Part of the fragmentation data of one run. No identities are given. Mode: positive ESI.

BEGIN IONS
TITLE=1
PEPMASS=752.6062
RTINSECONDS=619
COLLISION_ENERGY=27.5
86.0967 4
91.9506 3
184.0739 100
END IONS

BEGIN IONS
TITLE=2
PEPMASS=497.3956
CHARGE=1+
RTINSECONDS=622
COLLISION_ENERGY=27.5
91.9510 10
187.1017 3
295.0887 3
497.3979 100
END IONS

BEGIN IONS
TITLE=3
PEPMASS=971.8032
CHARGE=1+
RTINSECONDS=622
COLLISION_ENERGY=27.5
91.9528 10
153.0140 5
187.0035 5
497.3983 100
778.5336 6
857.9816 5
END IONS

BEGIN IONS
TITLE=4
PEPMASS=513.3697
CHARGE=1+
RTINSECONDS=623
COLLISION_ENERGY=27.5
55.8914 39
91.9493 100
91.9547 55
126.1162 44
146.8767 43
244.7736 45
491.4222 51
END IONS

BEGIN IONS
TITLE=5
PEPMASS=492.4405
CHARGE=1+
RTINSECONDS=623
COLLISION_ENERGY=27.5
84.9254 54
91.9519 100
96.9352 43
162.1438 49
215.7460 47
217.1288 44
408.4769 59
END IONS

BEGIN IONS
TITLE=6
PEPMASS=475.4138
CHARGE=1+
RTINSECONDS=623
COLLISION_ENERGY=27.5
53.9675 38
62.9823 52
91.9495 100
130.1709 44
225.9958 41
319.0446 44
339.1560 68
END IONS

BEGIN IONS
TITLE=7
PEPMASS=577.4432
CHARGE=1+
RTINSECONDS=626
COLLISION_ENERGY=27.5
71.0378 22
91.9500 84
91.9553 27
144.9659 31
184.2301 30
383.3173 47
427.9325 33
577.4419 100
END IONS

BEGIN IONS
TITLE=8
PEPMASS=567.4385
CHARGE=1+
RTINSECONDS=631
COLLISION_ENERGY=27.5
91.9493 20
91.9544 11
97.8577 8
208.8623 9
368.6839 11
471.2541 9
513.8325 10
567.4373 100
END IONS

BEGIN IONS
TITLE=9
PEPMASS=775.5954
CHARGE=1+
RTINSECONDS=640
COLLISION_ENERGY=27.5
59.9287 4
86.0968 27
91.9483 7
91.9543 11
146.9822 100
300.2570 5
395.7038 5
570.5502 23
592.5323 45
716.5200 9
END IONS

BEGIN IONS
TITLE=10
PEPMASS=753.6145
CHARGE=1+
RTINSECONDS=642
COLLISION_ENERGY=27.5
86.0966 3
184.0740 100
END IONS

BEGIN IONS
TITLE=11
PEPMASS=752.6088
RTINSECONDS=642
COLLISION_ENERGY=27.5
57.9164 2
57.9190 2
86.0965 3
91.9499 9
184.0739 100
209.1847 3
215.1864 3
460.0111 3
552.9435 3
END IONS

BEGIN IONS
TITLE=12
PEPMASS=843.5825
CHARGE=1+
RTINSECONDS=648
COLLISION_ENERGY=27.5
69.0159 16
86.0970 33
91.9488 59
91.9550 40
103.9970 17
146.9825 100
570.5465 27
592.5325 64
716.5230 27
783.0831 25
END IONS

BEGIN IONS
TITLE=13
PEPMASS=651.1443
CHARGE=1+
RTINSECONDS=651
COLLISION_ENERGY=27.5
55.9935 17
91.0574 43
91.9527 68
167.0560 42
225.0433 38
239.0956 100
244.2810 27
299.0616 45
336.8383 20
355.0697 31
359.0299 63
537.7213 22
END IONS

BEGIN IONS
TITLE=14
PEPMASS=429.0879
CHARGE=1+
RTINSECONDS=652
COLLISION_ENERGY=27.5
50.9386 23
51.0717 24
91.0577 51
91.9507 58
127.9316 32
167.0552 38
265.9542 29
359.0302 100
404.7854 32
END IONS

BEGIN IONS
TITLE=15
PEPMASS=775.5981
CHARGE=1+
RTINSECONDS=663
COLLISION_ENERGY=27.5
86.0967 31
91.9535 33
146.9822 100
267.0413 10
274.7214 13
496.5894 10
570.5475 22
592.5304 40
716.5128 14
775.5903 13
END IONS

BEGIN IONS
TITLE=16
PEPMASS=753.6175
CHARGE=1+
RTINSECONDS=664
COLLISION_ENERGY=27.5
86.0965 3
184.0739 100
END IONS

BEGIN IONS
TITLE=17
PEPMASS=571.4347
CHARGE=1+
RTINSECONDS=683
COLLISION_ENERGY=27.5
80.9364 6
91.9503 17
91.9552 7
343.7431 7
471.3471 17
486.3712 42
543.0554 8
571.4342 100
END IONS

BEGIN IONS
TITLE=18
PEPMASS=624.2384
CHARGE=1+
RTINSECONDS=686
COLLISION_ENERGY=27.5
60.0225 37
91.9489 100
91.9542 97
149.9117 45
186.0853 47
225.0445 60
239.0953 65
271.2934 52
351.1648 49
509.6997 52
562.7735 59
574.2539 59
END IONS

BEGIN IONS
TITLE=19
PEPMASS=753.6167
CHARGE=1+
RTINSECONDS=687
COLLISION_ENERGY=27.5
86.0968 4
184.0739 100
END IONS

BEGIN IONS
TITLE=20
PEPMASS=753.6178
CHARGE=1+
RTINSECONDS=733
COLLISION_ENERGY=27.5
86.0967 4
91.9518 4
184.0739 100
END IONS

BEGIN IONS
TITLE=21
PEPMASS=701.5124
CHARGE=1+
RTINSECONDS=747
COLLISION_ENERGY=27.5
91.9497 15
148.0631 9
148.1346 8
151.1416 8
157.1471 9
272.7336 11
284.1738 8
701.5132 100
END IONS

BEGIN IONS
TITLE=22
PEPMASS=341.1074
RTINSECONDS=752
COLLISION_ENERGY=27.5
91.9520 16
199.7947 8
242.2608 9
281.0520 13
299.0633 100
END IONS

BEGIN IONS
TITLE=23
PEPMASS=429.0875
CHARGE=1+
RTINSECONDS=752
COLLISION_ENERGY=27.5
62.0824 29
67.8841 32
91.0578 51
91.9510 69
163.1968 34
279.2536 34
359.0293 100
363.0364 39
END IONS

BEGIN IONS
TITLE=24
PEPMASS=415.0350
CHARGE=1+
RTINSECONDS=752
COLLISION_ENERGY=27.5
88.0015 34
91.0577 100
91.9527 65
344.9785 61
355.0706 67
END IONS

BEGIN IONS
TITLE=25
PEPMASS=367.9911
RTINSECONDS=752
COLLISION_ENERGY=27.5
55.3020 45
62.0110 50
91.9521 100
109.3928 61
119.2638 57
162.0853 47
219.2842 52
END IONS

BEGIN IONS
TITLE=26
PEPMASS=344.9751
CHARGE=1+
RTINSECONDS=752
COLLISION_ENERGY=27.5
59.0418 51
64.0966 41
78.9414 49
91.9532 100
100.9971 55
182.1407 53
END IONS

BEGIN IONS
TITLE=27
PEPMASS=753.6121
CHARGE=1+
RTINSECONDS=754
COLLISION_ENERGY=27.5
91.9528 6
184.0739 100
END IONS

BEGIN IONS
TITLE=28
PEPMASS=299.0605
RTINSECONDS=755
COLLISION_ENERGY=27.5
57.9856 35
127.8828 39
299.0622 100
END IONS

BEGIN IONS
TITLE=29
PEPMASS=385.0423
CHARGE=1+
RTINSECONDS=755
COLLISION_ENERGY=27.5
76.9897 51
91.9513 100
93.0889 52
97.9975 59
110.9932 55
208.2577 57
281.1630 66
281.7495 56
322.6607 61
322.6985 63
END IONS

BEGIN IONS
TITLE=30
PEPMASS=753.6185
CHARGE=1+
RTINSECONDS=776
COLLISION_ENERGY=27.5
86.0968 5
91.9494 6
91.9553 4
163.0834 2
176.8784 2
184.0739 100
197.0995 2
268.9167 2
724.7569 2
END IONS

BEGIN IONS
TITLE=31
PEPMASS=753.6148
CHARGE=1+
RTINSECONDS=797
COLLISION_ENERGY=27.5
86.0967 4
91.9532 8
184.0739 100
348.7033 2
464.2806 2
658.4066 3
END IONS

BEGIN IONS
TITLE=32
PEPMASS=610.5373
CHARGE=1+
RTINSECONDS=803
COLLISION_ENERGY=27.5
72.9491 1
91.9538 2
128.0035 1
148.8985 1
184.2381 1
265.2110 1
299.2603 4
321.2420 2
346.3335 6
368.3145 3
610.5421 100
END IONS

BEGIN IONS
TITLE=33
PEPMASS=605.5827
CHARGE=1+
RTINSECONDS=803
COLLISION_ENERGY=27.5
91.9501 31
91.9550 14
131.1070 13
135.9369 12
187.9559 13
196.2341 16
271.2917 14
299.2578 100
346.3335 76
570.5466 43
599.8212 16
END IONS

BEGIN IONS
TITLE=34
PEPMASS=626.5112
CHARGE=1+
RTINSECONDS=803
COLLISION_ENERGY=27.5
91.9529 100
92.0566 70
109.1004 78
429.6684 80
END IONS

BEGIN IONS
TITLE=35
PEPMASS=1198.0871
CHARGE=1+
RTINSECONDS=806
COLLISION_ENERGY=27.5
609.5370 3
610.5417 100
611.5379 3
END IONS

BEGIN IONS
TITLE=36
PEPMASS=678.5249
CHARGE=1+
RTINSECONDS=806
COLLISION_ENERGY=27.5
91.9502 91
110.1471 68
222.9388 78
267.2852 78
311.1920 72
610.5372 100
END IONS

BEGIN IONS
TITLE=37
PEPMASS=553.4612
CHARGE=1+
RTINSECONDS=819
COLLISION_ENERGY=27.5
66.9753 6
91.9490 14
91.9541 12
92.0856 6
147.0396 7
202.2193 7
298.0778 7
308.9195 8
553.4621 100
END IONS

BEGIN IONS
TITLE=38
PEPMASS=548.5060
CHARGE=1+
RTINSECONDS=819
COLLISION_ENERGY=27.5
81.9193 48
91.9545 100
95.0550 46
391.2185 52
411.3291 70
425.8527 61
497.3067 55
539.1014 54
540.1065 59
END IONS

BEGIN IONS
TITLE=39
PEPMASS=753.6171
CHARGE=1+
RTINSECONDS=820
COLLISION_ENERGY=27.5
91.9537 8
100.9694 2
121.9387 3
122.0553 3
166.0744 3
172.8138 3
179.2166 3
184.0740 100
263.0172 2
308.0966 3
325.0648 3
331.7374 3
421.2114 3
738.1923 3
747.8132 3
END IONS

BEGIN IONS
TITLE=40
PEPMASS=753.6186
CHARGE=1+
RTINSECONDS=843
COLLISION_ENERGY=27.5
58.9387 2
86.0968 4
91.9508 12
95.9233 2
184.0740 100
322.7645 3
382.8547 3
END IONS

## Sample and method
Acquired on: Thermo Q Exactive Orbitrap
Run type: blank
Project: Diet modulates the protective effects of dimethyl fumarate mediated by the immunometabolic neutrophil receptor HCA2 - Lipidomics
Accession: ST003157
